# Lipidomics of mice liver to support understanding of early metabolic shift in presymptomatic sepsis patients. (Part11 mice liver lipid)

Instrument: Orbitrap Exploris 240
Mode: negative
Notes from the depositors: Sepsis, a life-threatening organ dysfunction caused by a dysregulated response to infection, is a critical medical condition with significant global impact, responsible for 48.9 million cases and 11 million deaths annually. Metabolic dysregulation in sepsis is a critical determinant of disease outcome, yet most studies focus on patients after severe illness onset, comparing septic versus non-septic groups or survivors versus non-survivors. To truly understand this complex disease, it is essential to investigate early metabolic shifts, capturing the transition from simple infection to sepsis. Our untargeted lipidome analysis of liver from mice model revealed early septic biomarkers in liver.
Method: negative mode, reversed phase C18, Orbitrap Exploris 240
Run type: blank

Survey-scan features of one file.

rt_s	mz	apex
366	246.965	2.5e4
367	619.786	2.6e4
367	248.849	2.5e4
367	957.075	3.7e4
367	504.804	2.7e4
368	958.074	4.8e4
368	877.216	4.2e4
368	650.799	2.8e4
369	352.854	4.8e4
369	469.781	4.5e4
369	878.216	4.4e4
369	910.719	2.9e4
369	222.842	2.7e4
369	200.859	5.4e4
369	956.076	3.6e4
369	231.871	2.9e4
369	391.887	2.4e4
370	728.813	3.3e4
370	227.494	2.7e4
371	764.781	2.8e4
371	496.103	2.6e4
371	257.956	4.8e4
371	341.913	4.0e4
372	433.871	2.9e4
373	780.759	3.1e4
373	440.909	2.7e4
373	706.760	2.6e4
373	572.791	2.6e4
373	427.858	3.2e4
373	684.826	2.9e4
373	572.850	2.7e4
374	616.224	2.8e4
374	396.891	2.4e4
375	616.839	3.0e4
375	752.815	2.6e4
375	562.817	3.4e4
375	535.288	2.9e4
377	328.904	2.9e4
377	246.965	2.9e4
377	625.804	2.8e4
